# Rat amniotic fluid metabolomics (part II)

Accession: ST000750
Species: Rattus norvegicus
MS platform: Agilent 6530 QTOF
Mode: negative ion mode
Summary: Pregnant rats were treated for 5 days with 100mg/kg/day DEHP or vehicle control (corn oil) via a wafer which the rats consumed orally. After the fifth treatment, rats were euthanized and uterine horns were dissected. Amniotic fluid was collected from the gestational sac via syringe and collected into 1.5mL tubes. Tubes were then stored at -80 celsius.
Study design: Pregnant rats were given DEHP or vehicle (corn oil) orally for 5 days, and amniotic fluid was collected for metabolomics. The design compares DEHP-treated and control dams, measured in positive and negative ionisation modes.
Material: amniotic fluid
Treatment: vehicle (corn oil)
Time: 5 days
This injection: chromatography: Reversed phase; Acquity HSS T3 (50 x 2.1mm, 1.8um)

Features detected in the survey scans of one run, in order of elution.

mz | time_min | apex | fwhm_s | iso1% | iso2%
502.171 | 22.79 | 2.1e3 | 3 | - | -
138.893 | 22.79 | 1.5e3 | 6 | - | -
171.138 | 22.79 | 1.4e3 | 6 | - | -
173.956 | 22.79 | 1.3e3 | 3 | - | -
474.207 | 22.79 | 1.3e3 | 6 | - | -
467.163 | 22.79 | 1.2e3 | 5 | - | -
488.164 | 22.79 | 1.0e3 | 5 | - | -
149.917 | 22.79 | 9.2e2 | 6 | - | -
299.258 | 22.80 | 3.5e3 | 3 | - | -
537.415 | 22.80 | 1.7e3 | 11 | - | -
538.418 | 22.80 | 9.6e2 | 11 | - | -
457.144 | 22.80 | 9.4e2 | 5 | - | -
614.401 | 22.82 | 2.9e3 | 4 | - | -
799.393 | 22.82 | 1.4e3 | 5 | - | -
590.506 | 22.82 | 1.2e3 | 6 | - | -
539.136 | 22.82 | 1.2e3 | 5 | - | -
460.200 | 22.82 | 1.1e3 | 5 | - | -
653.390 | 22.83 | 2.5e3 | 3 | 37 | 37
731.401 | 22.83 | 2.3e3 | 4 | 56 | 29
604.373 | 22.83 | 1.9e3 | 4 | - | -
585.398 | 22.83 | 1.8e3 | 2 | - | -
351.222 | 22.83 | 1.5e3 | 3 | - | -
432.154 | 22.83 | 1.5e3 | 4 | - | -
606.371 | 22.83 | 1.3e3 | 4 | - | -
431.191 | 22.83 | 1.3e3 | 7 | - | -
479.081 | 22.83 | 1.1e3 | 6 | - | -
669.429 | 22.83 | 4.1e3 | 3 | - | -
823.632 | 22.83 | 3.8e3 | 3 | 56 | -
610.390 | 22.83 | 3.4e3 | 3 | - | -
409.166 | 22.83 | 3.2e3 | 4 | 36 | -
291.209 | 22.83 | 3.1e3 | 3 | 30 | -
684.443 | 22.83 | 3.0e3 | 4 | 60 | 28
511.472 | 22.83 | 3.0e3 | 4 | 35 | -
670.432 | 22.83 | 3.0e3 | 3 | - | -
722.439 | 22.83 | 2.5e3 | 4 | - | -
941.632 | 22.83 | 2.5e3 | 3 | - | -
412.125 | 22.83 | 2.3e3 | 2 | - | -
611.392 | 22.83 | 2.3e3 | 3 | 38 | -
390.130 | 22.83 | 2.2e3 | 3 | - | -
811.678 | 22.83 | 2.2e3 | 3 | 58 | -
371.159 | 22.83 | 2.2e3 | 2 | - | -
726.389 | 22.83 | 2.1e3 | 3 | 68 | 64
418.159 | 22.83 | 2.0e3 | 5 | - | -
879.663 | 22.83 | 2.0e3 | 3 | 62 | -
381.106 | 22.83 | 1.9e3 | 4 | - | -
942.647 | 22.83 | 1.9e3 | 3 | - | -
504.168 | 22.83 | 1.7e3 | 4 | - | -
591.416 | 22.83 | 1.6e3 | 4 | - | -
450.165 | 22.83 | 1.6e3 | 3 | - | -
354.160 | 22.83 | 1.5e3 | 3 | - | -
387.101 | 22.83 | 1.5e3 | 5 | - | -
592.410 | 22.83 | 1.2e3 | 2 | - | -
947.653 | 22.83 | 1.2e3 | 3 | 64 | -
188.902 | 22.83 | 1.2e3 | 14 | - | -
490.148 | 22.83 | 1.1e3 | 3 | - | -
826.634 | 22.83 | 1.1e3 | 3 | - | -
935.617 | 22.83 | 1.1e3 | 3 | - | -
687.414 | 22.83 | 1.1e3 | 4 | - | -
723.433 | 22.83 | 1.1e3 | 3 | - | -
424.148 | 22.83 | 9.8e2 | 3 | - | -
383.106 | 22.84 | 4.7e3 | 5 | - | -
387.203 | 22.84 | 2.9e3 | 4 | 28 | -
607.467 | 22.84 | 2.8e3 | 3 | - | -
668.412 | 22.84 | 2.3e3 | 3 | - | -
467.372 | 22.84 | 1.9e3 | 3 | - | -
449.164 | 22.84 | 1.8e3 | 4 | - | -
242.175 | 22.84 | 1.7e3 | 3 | - | -
737.419 | 22.84 | 1.5e3 | 4 | 57 | -
256.378 | 22.84 | 1.5e3 | 4 | - | -
681.387 | 22.84 | 1.4e3 | 4 | - | -
464.182 | 22.84 | 1.4e3 | 16 | - | -
659.404 | 22.84 | 1.2e3 | 3 | - | -
603.370 | 22.85 | 4.6e3 | 4 | - | -
429.185 | 22.85 | 4.5e3 | 5 | - | -
385.102 | 22.85 | 4.1e3 | 6 | - | -
605.367 | 22.85 | 3.2e3 | 5 | - | -
615.396 | 22.85 | 3.2e3 | 5 | 44 | 25
459.197 | 22.85 | 3.2e3 | 6 | - | -
499.363 | 22.85 | 2.5e3 | 6 | 35 | -
467.368 | 22.85 | 2.2e3 | 3 | - | -
515.146 | 22.85 | 1.7e3 | 7 | - | -
469.150 | 22.85 | 1.3e3 | 3 | - | -
607.365 | 22.85 | 1.2e3 | 4 | - | -
679.385 | 22.85 | 1.2e3 | 3 | - | -
477.170 | 22.85 | 1.2e3 | 3 | - | -
793.370 | 22.85 | 1.0e3 | 4 | - | -
442.167 | 22.86 | 2.1e3 | 6 | - | -
675.534 | 22.86 | 1.5e3 | 4 | - | -
467.155 | 22.86 | 1.1e3 | 2 | - | -
521.166 | 22.87 | 2.8e3 | 6 | - | -
443.157 | 22.87 | 2.0e3 | 6 | - | -
589.154 | 22.87 | 1.7e3 | 3 | - | -
527.184 | 22.87 | 1.2e3 | 5 | - | -
651.126 | 22.87 | 1.0e3 | 4 | - | -
461.131 | 22.87 | 1.0e3 | 4 | - | -
511.141 | 22.87 | 1.0e3 | 5 | - | -
230.873 | 22.87 | 9.1e2 | 7 | - | -
651.537 | 22.88 | 1.9e3 | 3 | 54 | -
473.153 | 22.88 | 1.5e3 | 9 | - | -
596.581 | 22.88 | 1.1e3 | 3 | - | -
363.209 | 22.88 | 9.8e2 | 4 | - | -
373.237 | 22.88 | 2.9e3 | 3 | - | -
503.187 | 22.88 | 1.5e3 | 4 | - | -
504.172 | 22.88 | 1.3e3 | 3 | - | -
517.156 | 22.88 | 9.9e2 | 10 | - | -
522.183 | 22.88 | 9.3e2 | 8 | - | -
447.345 | 22.89 | 1.9e3 | 11 | 30 | -
423.346 | 22.89 | 1.2e3 | 4 | - | -
463.289 | 22.89 | 9.8e2 | 3 | - | -
559.470 | 22.90 | 2.0e3 | 3 | - | -
664.438 | 22.90 | 1.6e3 | 3 | - | -
629.389 | 22.90 | 1.3e3 | 4 | - | -
689.432 | 22.90 | 1.3e3 | 5 | - | -
641.414 | 22.90 | 1.0e3 | 3 | - | -
665.432 | 22.91 | 5.1e3 | 3 | 46 | 45
690.452 | 22.91 | 4.7e3 | 2 | - | -
647.452 | 22.91 | 4.7e3 | 3 | - | -
410.175 | 22.91 | 4.3e3 | 4 | - | -
411.120 | 22.91 | 4.0e3 | 2 | - | -
655.404 | 22.91 | 3.3e3 | 3 | 39 | -
401.168 | 22.91 | 2.9e3 | 4 | - | -
715.445 | 22.91 | 2.9e3 | 3 | 38 | 24
646.426 | 22.91 | 2.3e3 | 3 | - | -
402.153 | 22.91 | 2.2e3 | 3 | - | -
435.186 | 22.91 | 2.1e3 | 5 | - | -
426.172 | 22.91 | 2.0e3 | 3 | - | -
783.432 | 22.91 | 1.9e3 | 3 | - | -
541.163 | 22.91 | 1.8e3 | 4 | - | -
423.148 | 22.91 | 1.7e3 | 4 | - | -
444.176 | 22.91 | 1.7e3 | 4 | - | -
615.170 | 22.91 | 1.7e3 | 3 | - | -
468.182 | 22.91 | 1.6e3 | 3 | - | -
613.519 | 22.91 | 1.5e3 | 3 | - | -
621.437 | 22.91 | 1.4e3 | 3 | - | -
423.250 | 22.91 | 1.3e3 | 2 | - | -
427.180 | 22.91 | 1.3e3 | 3 | - | -
609.148 | 22.91 | 1.3e3 | 5 | - | -
710.454 | 22.91 | 1.2e3 | 3 | - | -
384.168 | 22.91 | 1.2e3 | 5 | - | -
752.403 | 22.91 | 1.1e3 | 3 | - | -
658.399 | 22.91 | 1.1e3 | 3 | - | -
503.179 | 22.91 | 1.0e3 | 9 | - | -
851.418 | 22.91 | 1.0e3 | 3 | - | -
722.457 | 22.91 | 9.9e2 | 4 | - | -
458.163 | 22.91 | 9.2e2 | 3 | - | -
547.183 | 22.92 | 2.8e3 | 3 | 28 | -
282.401 | 22.92 | 2.0e3 | 3 | - | -
413.119 | 22.92 | 1.4e3 | 4 | - | -
497.165 | 22.92 | 1.3e3 | 4 | - | -
616.526 | 22.92 | 1.3e3 | 2 | - | -
486.208 | 22.92 | 1.3e3 | 4 | - | -
537.152 | 22.92 | 1.2e3 | 3 | - | -
589.164 | 22.92 | 9.2e2 | 3 | - | -
403.305 | 22.93 | 1.8e3 | 3 | - | -
517.144 | 22.93 | 1.0e3 | 3 | - | -
677.137 | 22.93 | 1.0e3 | 4 | - | -
284.266 | 22.93 | 9.2e2 | 9 | - | -
480.192 | 22.93 | 1.7e3 | 6 | - | -
389.223 | 22.94 | 3.5e3 | 2 | - | -
469.168 | 22.94 | 3.5e3 | 4 | - | -
529.209 | 22.94 | 2.1e3 | 3 | - | -
481.191 | 22.94 | 1.8e3 | 6 | 37 | 37
370.242 | 22.94 | 1.6e3 | 7 | - | -
677.554 | 22.95 | 4.9e3 | 3 | 47 | -
461.219 | 22.95 | 3.3e3 | 3 | - | -
471.160 | 22.95 | 3.2e3 | 7 | 33 | 48
337.235 | 22.95 | 3.0e3 | 6 | 24 | -
616.540 | 22.95 | 1.9e3 | 5 | - | -
462.216 | 22.95 | 9.8e2 | 3 | - | -
369.170 | 22.96 | 1.4e3 | 5 | - | -
474.207 | 22.96 | 1.2e3 | 5 | - | -
449.350 | 22.96 | 1.2e3 | 6 | - | -
102.943 | 22.97 | 3.0e3 | 8 | - | -
826.467 | 22.97 | 1.4e3 | 11 | 57 | 66
477.300 | 22.98 | 4.1e3 | 3 | 33 | -
513.275 | 22.98 | 3.0e3 | 4 | 38 | 36
304.914 | 22.98 | 2.1e3 | 6 | - | -
512.202 | 22.98 | 2.1e3 | 12 | - | -
445.208 | 22.98 | 2.4e3 | 9 | - | -
816.440 | 22.98 | 2.0e3 | 8 | 69 | 87
502.175 | 22.99 | 2.7e3 | 15 | - | -
506.130 | 22.99 | 2.0e3 | 6 | 33 | -
417.183 | 22.99 | 1.9e3 | 4 | 33 | -
467.195 | 22.99 | 1.7e3 | 3 | - | -
417.178 | 23.00 | 2.1e3 | 5 | 29 | -
315.253 | 23.00 | 1.9e3 | 6 | 24 | -
473.364 | 23.00 | 1.6e3 | 8 | 45 | -
409.150 | 23.00 | 1.5e3 | 2 | - | -
442.201 | 23.00 | 1.4e3 | 5 | - | -
398.180 | 23.00 | 1.1e3 | 7 | - | -
218.958 | 23.00 | 1.0e3 | 11 | - | -
425.362 | 23.01 | 1.4e3 | 3 | - | -
517.160 | 23.01 | 1.1e3 | 7 | - | -
518.154 | 23.02 | 2.4e3 | 8 | - | -
375.253 | 23.02 | 1.8e3 | 2 | - | -
505.190 | 23.02 | 1.1e3 | 3 | - | -
428.192 | 23.02 | 9.5e2 | 3 | - | -
248.962 | 23.03 | 1.8e3 | 6 | - | -
593.479 | 23.03 | 1.1e3 | 6 | - | -
115.954 | 23.03 | 1.1e3 | 12 | - | -
516.155 | 23.03 | 3.4e3 | 9 | - | -
508.123 | 23.03 | 1.7e3 | 6 | 40 | 45
669.457 | 23.04 | 2.2e3 | 4 | 37 | -
316.947 | 23.04 | 9.8e2 | 17 | - | -
165.896 | 23.05 | 1.0e3 | 13 | - | -
325.276 | 23.05 | 1.0e3 | 3 | - | -
102.953 | 23.06 | 2.5e3 | 6 | - | -
173.958 | 23.06 | 1.5e3 | 21 | - | -
428.187 | 23.06 | 9.9e2 | 6 | - | -
101.024 | 23.07 | 2.4e3 | 8 | - | -
295.264 | 23.07 | 1.9e3 | 3 | - | -
372.901 | 23.07 | 1.4e3 | 13 | - | -
172.870 | 23.07 | 1.3e3 | 14 | - | -
492.361 | 23.07 | 1.1e3 | 24 | - | -
505.207 | 23.07 | 1.1e3 | 3 | - | -
184.899 | 23.07 | 1.1e3 | 8 | - | -
135.900 | 23.07 | 1.1e3 | 13 | - | -
425.269 | 23.08 | 2.9e3 | 4 | - | -
129.937 | 23.08 | 2.5e3 | 13 | - | -
203.886 | 23.08 | 1.3e3 | 10 | - | -
415.237 | 23.08 | 1.2e3 | 2 | - | -
395.256 | 23.08 | 1.1e3 | 5 | - | -
555.227 | 23.08 | 9.8e2 | 3 | - | -
497.179 | 23.08 | 9.7e2 | 3 | - | -
138.895 | 23.09 | 1.9e3 | 15 | - | -
110.978 | 23.09 | 9.5e2 | 5 | - | -
207.836 | 23.10 | 2.0e3 | 9 | - | -
508.875 | 23.10 | 1.3e3 | 12 | - | -
325.182 | 23.10 | 1.0e3 | 5 | - | -
379.156 | 23.11 | 1.2e3 | 18 | - | -
378.918 | 23.12 | 1.8e3 | 15 | - | -
414.890 | 23.12 | 1.0e3 | 10 | - | -
482.876 | 23.13 | 9.8e2 | 13 | - | -
163.898 | 23.13 | 3.3e3 | 12 | - | -
205.840 | 23.13 | 2.4e3 | 9 | - | -
201.889 | 23.13 | 1.9e3 | 9 | - | -
440.888 | 23.13 | 1.4e3 | 14 | - | -
184.902 | 23.13 | 1.1e3 | 4 | - | -
352.918 | 23.13 | 1.0e3 | 15 | - | -
911.569 | 23.14 | 1.1e3 | 3 | - | -
413.372 | 23.16 | 3.6e3 | 5 | 40 | -
517.148 | 23.16 | 1.7e3 | 2 | - | -
913.580 | 23.16 | 1.3e3 | 4 | 74 | -
549.197 | 23.17 | 3.6e3 | 5 | 28 | -
437.198 | 23.17 | 2.4e3 | 4 | - | -
849.432 | 23.17 | 1.4e3 | 3 | - | -
458.223 | 23.17 | 1.1e3 | 5 | - | -
397.237 | 23.17 | 1.1e3 | 4 | - | -
917.414 | 23.17 | 1.0e3 | 4 | - | -
684.457 | 23.17 | 9.9e2 | 3 | 56 | -
462.168 | 23.17 | 9.7e2 | 3 | - | -
403.179 | 23.18 | 4.8e3 | 4 | - | -
657.504 | 23.18 | 4.5e3 | 3 | 40 | -
428.188 | 23.18 | 3.8e3 | 3 | - | -
446.193 | 23.18 | 3.2e3 | 4 | - | -
409.207 | 23.18 | 2.8e3 | 4 | 28 | -
957.740 | 23.18 | 2.8e3 | 2 | 60 | -
787.461 | 23.18 | 2.7e3 | 3 | 47 | -
470.198 | 23.18 | 2.6e3 | 5 | - | -
666.453 | 23.18 | 2.3e3 | 2 | 47 | -
409.138 | 23.18 | 2.3e3 | 3 | - | -
543.180 | 23.18 | 2.0e3 | 5 | 38 | 44
709.457 | 23.18 | 2.0e3 | 4 | 42 | -
440.156 | 23.18 | 2.0e3 | 4 | - | -
889.754 | 23.18 | 2.0e3 | 3 | 56 | -
907.727 | 23.18 | 1.9e3 | 3 | 73 | 70
405.180 | 23.18 | 1.7e3 | 3 | 31 | -
498.143 | 23.18 | 1.7e3 | 3 | - | -
381.194 | 23.18 | 1.6e3 | 2 | - | -
725.491 | 23.18 | 1.6e3 | 3 | - | -
418.160 | 23.18 | 1.6e3 | 2 | - | -
381.255 | 23.18 | 1.6e3 | 4 | - | -
135.896 | 23.18 | 1.4e3 | 4 | - | -
507.115 | 23.18 | 1.3e3 | 3 | 43 | 83
477.199 | 23.18 | 1.3e3 | 4 | - | -
855.449 | 23.18 | 1.2e3 | 4 | 65 | -
442.156 | 23.18 | 1.2e3 | 4 | - | -
737.453 | 23.18 | 1.2e3 | 4 | - | -
647.477 | 23.18 | 1.1e3 | 2 | - | -
542.167 | 23.18 | 1.1e3 | 4 | - | -
555.211 | 23.18 | 1.0e3 | 5 | - | -
450.183 | 23.18 | 9.8e2 | 4 | - | -
446.189 | 23.18 | 2.9e3 | 4 | 42 | 42
487.227 | 23.18 | 2.8e3 | 4 | 26 | -
471.188 | 23.18 | 2.5e3 | 4 | - | -
393.268 | 23.18 | 2.2e3 | 4 | 26 | -
422.225 | 23.18 | 2.1e3 | 7 | - | -
429.191 | 23.18 | 1.8e3 | 4 | - | -
399.194 | 23.18 | 1.7e3 | 2 | - | -
499.179 | 23.18 | 1.6e3 | 5 | 46 | 40
398.217 | 23.18 | 1.6e3 | 4 | - | -
460.176 | 23.18 | 1.5e3 | 4 | - | -
663.427 | 23.18 | 1.5e3 | 3 | 46 | -
708.461 | 23.18 | 1.4e3 | 3 | - | -
781.448 | 23.18 | 1.3e3 | 3 | - | -
755.413 | 23.18 | 1.3e3 | 3 | 54 | -
313.172 | 23.18 | 1.2e3 | 3 | - | -
932.751 | 23.18 | 9.2e2 | 3 | 79 | -
611.167 | 23.19 | 2.0e3 | 5 | 24 | -
617.184 | 23.19 | 2.0e3 | 6 | - | -
517.145 | 23.19 | 1.7e3 | 2 | - | -
567.535 | 23.19 | 1.6e3 | 4 | 41 | -
369.242 | 23.19 | 1.2e3 | 10 | - | -
425.160 | 23.20 | 2.1e3 | 5 | - | -
442.237 | 23.20 | 1.3e3 | 4 | - | -
679.154 | 23.20 | 1.1e3 | 6 | - | -
653.154 | 23.20 | 1.1e3 | 5 | - | -
567.166 | 23.20 | 9.7e2 | 5 | - | -
747.142 | 23.20 | 9.5e2 | 4 | - | -
481.328 | 23.21 | 2.0e3 | 15 | - | -
711.175 | 23.21 | 1.7e3 | 3 | 66 | -
583.255 | 23.22 | 2.6e3 | 4 | 47 | -
641.026 | 23.22 | 9.2e2 | 20 | - | -
643.278 | 23.23 | 3.1e3 | 3 | 42 | -
581.241 | 23.23 | 2.3e3 | 3 | - | -
207.922 | 23.23 | 1.0e3 | 7 | - | -
163.898 | 23.23 | 5.0e3 | 48 | - | -
207.836 | 23.23 | 4.3e3 | 12 | - | -
115.921 | 23.23 | 3.1e3 | 23 | - | -
165.895 | 23.23 | 1.9e3 | 50 | - | -
125.873 | 23.23 | 1.3e3 | 4 | - | -
110.976 | 23.23 | 1.1e3 | 53 | - | -
215.871 | 23.23 | 9.7e2 | 13 | - | -
155.868 | 23.23 | 9.4e2 | 4 | - | -
132.939 | 23.24 | 5.1e3 | 60 | - | -
98.939 | 23.24 | 4.4e3 | 80 | - | -
205.840 | 23.24 | 4.1e3 | 47 | - | -
159.947 | 23.24 | 1.9e3 | 6 | - | -
153.869 | 23.24 | 1.7e3 | 5 | - | -
149.919 | 23.24 | 1.5e3 | 6 | - | -
209.834 | 23.24 | 1.4e3 | 6 | - | -
191.860 | 23.24 | 1.4e3 | 18 | - | -
197.808 | 23.24 | 1.4e3 | 4 | - | -
459.221 | 23.24 | 9.5e2 | 6 | - | -
193.857 | 23.25 | 1.7e3 | 5 | - | -
507.227 | 23.25 | 9.9e2 | 3 | - | -
395.273 | 23.26 | 1.8e3 | 3 | - | -
379.268 | 23.27 | 1.9e3 | 20 | - | -
194.924 | 23.27 | 1.0e3 | 27 | - | -
313.171 | 23.27 | 9.2e2 | 3 | - | -
162.932 | 23.29 | 9.6e2 | 8 | - | -
102.945 | 23.31 | 3.0e3 | 8 | - | -
297.278 | 23.31 | 1.7e3 | 4 | - | -
482.875 | 23.33 | 1.0e3 | 12 | - | -
335.294 | 23.37 | 2.4e3 | 4 | - | -
148.937 | 23.37 | 1.1e3 | 8 | - | -
385.311 | 23.38 | 4.1e3 | 3 | 35 | -
203.972 | 23.40 | 1.1e3 | 8 | - | -
459.222 | 23.40 | 9.9e2 | 10 | - | -
284.930 | 23.42 | 9.3e2 | 22 | - | -
184.899 | 23.43 | 1.2e3 | 34 | - | -
587.410 | 23.43 | 1.0e3 | 4 | - | -
612.834 | 23.43 | 9.6e2 | 19 | - | -
378.918 | 23.44 | 2.2e3 | 50 | - | -
148.937 | 23.45 | 1.3e3 | 7 | - | -
102.933 | 23.47 | 3.2e3 | 5 | - | -
232.916 | 23.47 | 1.3e3 | 38 | - | -
346.903 | 23.47 | 9.1e2 | 28 | - | -
173.926 | 23.48 | 3.5e3 | 21 | - | -
238.932 | 23.48 | 9.2e2 | 37 | - | -
304.913 | 23.49 | 2.5e3 | 157 | - | -
361.312 | 23.50 | 2.1e3 | 4 | - | -
576.859 | 23.50 | 1.1e3 | 20 | - | -
148.932 | 23.51 | 1.3e3 | 12 | - | -
300.902 | 23.52 | 1.1e3 | 39 | - | -
397.334 | 23.52 | 1.0e3 | 3 | - | -
761.546 | 23.53 | 3.7e3 | 3 | 46 | 17
751.515 | 23.53 | 9.5e2 | 3 | - | -
142.928 | 23.54 | 1.6e3 | 53 | - | -
293.179 | 23.56 | 1.3e3 | 26 | - | -
316.946 | 23.56 | 1.1e3 | 13 | - | -
173.929 | 23.58 | 3.3e3 | 3 | - | -
482.875 | 23.58 | 1.1e3 | 35 | - | -
379.273 | 23.59 | 1.7e3 | 4 | - | -
203.971 | 23.59 | 9.3e2 | 14 | - | -
709.500 | 23.60 | 1.2e3 | 3 | 48 | -
218.956 | 23.61 | 1.4e3 | 29 | - | -
248.961 | 23.62 | 2.0e3 | 6 | - | -
233.861 | 23.62 | 1.1e3 | 17 | - | -
102.954 | 23.63 | 2.8e3 | 25 | - | -
368.889 | 23.63 | 1.1e3 | 34 | - | -
232.917 | 23.63 | 1.3e3 | 5 | - | -
792.538 | 23.63 | 1.2e3 | 6 | 56 | -
387.329 | 23.63 | 1.1e3 | 3 | - | -
337.311 | 23.66 | 4.2e3 | 4 | 23 | -
722.497 | 23.66 | 3.0e3 | 4 | 50 | 13
218.958 | 23.68 | 1.0e3 | 3 | - | -
362.946 | 23.69 | 9.5e2 | 5 | - | -
576.854 | 23.69 | 9.3e2 | 4 | - | -
102.944 | 23.70 | 3.0e3 | 4 | - | -
906.616 | 23.70 | 2.3e3 | 4 | 67 | 28
149.917 | 23.70 | 1.2e3 | 5 | - | -
803.510 | 23.70 | 1.1e3 | 4 | 49 | -
735.520 | 23.71 | 3.7e3 | 4 | 48 | 43
813.537 | 23.71 | 2.6e3 | 4 | 55 | -
896.582 | 23.71 | 1.9e3 | 4 | 52 | -
233.861 | 23.71 | 1.3e3 | 20 | - | -
943.493 | 23.71 | 1.2e3 | 4 | 38 | -
194.924 | 23.71 | 1.2e3 | 31 | - | -
881.524 | 23.71 | 1.1e3 | 5 | - | -
